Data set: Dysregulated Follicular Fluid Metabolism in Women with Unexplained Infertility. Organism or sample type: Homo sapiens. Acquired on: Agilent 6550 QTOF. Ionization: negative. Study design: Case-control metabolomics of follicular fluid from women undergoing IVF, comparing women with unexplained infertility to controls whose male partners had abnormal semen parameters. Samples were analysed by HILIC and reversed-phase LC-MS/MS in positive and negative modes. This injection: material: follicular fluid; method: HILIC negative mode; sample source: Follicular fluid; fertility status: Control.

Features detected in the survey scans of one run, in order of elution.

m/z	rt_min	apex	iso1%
146.0255	14.81	4.6e2	-
380.9040	14.87	3.6e2	-
232.9851	14.88	4.5e2	-
291.0134	14.88	4.0e2	-
345.0865	14.88	3.5e2	-
214.9139	14.90	6.5e2	-
171.0626	14.90	6.0e2	-
140.9749	14.90	5.3e2	-
255.8197	14.90	4.6e2	-
145.0140	14.90	3.8e2	-
257.9242	14.92	7.6e2	-
337.8965	14.92	4.8e2	-
196.9824	14.92	4.4e2	-
112.0106	14.98	3.7e2	-
314.8991	14.99	5.9e2	-
312.1718	14.99	5.3e2	-
448.3044	15.01	6.2e2	-
113.0234	15.01	4.5e2	-
171.0184	15.01	3.8e2	-
313.9048	15.01	3.5e2	-
252.9211	15.03	8.9e2	-
330.9153	15.03	6.0e2	-
512.2917	15.03	4.8e2	-
230.9866	15.03	3.9e2	-
201.8026	15.03	3.7e2	-
176.8273	15.03	2.6e2	-
248.9736	15.04	9.1e2	-
168.9910	15.04	6.9e2	-
245.0448	15.04	4.8e2	-
159.0287	15.06	4.6e2	-
254.9131	15.06	4.3e2	-
191.0008	15.06	4.0e2	-
394.0700	15.08	6.5e2	-
216.9104	15.08	5.9e2	-
153.0189	15.08	4.1e2	-
227.0361	15.08	3.7e2	-
221.8424	15.10	5.4e2	-
128.9962	15.10	4.5e2	-
259.9212	15.11	6.2e2	-
123.0076	15.11	3.9e2	-
147.0288	15.11	3.8e2	-
310.9024	15.11	3.5e2	-
186.9727	15.15	6.6e2	-
177.0204	15.15	6.1e2	-
311.9114	15.15	4.2e2	-
345.0839	15.16	5.7e2	-
327.0113	15.16	3.6e2	-
192.9901	15.16	3.6e2	-
353.0445	15.18	9.8e2	-
132.9951	15.18	6.6e2	-
278.9298	15.18	4.9e2	-
195.9047	15.18	2.7e2	-
509.2744	15.20	6.9e2	-
270.8951	15.20	4.7e2	-
180.9930	15.20	4.3e2	-
114.0191	15.20	3.9e2	-
170.9876	15.21	7.4e2	-
255.2329	15.21	6.5e2	-
401.0000	15.21	5.0e2	-
324.9912	15.21	3.6e2	-
396.8651	15.21	3.5e2	-
174.8275	15.23	8.7e2	-
151.0108	15.23	5.8e2	-
201.8000	15.23	4.4e2	-
293.8887	15.23	4.2e2	-
330.9188	15.27	5.8e2	-
212.9624	15.27	4.6e2	-
221.8380	15.27	4.6e2	-
142.9725	15.27	4.4e2	-
163.0224	15.27	3.2e2	-
245.0488	15.28	5.1e2	-
195.0366	15.28	5.0e2	-
312.1714	15.30	6.2e2	-
318.0562	15.30	4.8e2	-
221.0035	15.30	4.6e2	-
232.9833	15.30	4.6e2	-
229.0045	15.30	4.4e2	-
126.0017	15.33	9.9e2	-
252.0532	15.33	9.6e2	-
220.9836	15.33	6.5e2	-
171.0195	15.33	4.3e2	-
186.9736	15.37	8.0e2	-
314.8932	15.37	7.6e2	-
297.0272	15.37	5.2e2	-
171.8323	15.37	3.9e2	-
313.9073	15.37	3.8e2	-
176.8254	15.37	3.5e2	-
252.9234	15.39	9.7e2	-
236.9796	15.39	8.3e2	-
116.9232	15.39	7.9e2	-
200.9522	15.39	7.4e2	-
302.9240	15.39	4.8e2	-
193.0334	15.39	4.5e2	-
280.9977	15.43	3.3e2	-
338.8925	15.44	6.5e2	-
356.9933	15.44	6.4e2	-
283.0020	15.44	4.8e2	-
243.0288	15.44	4.5e2	-
230.9889	15.44	3.3e2	-
150.0299	15.48	4.6e2	-
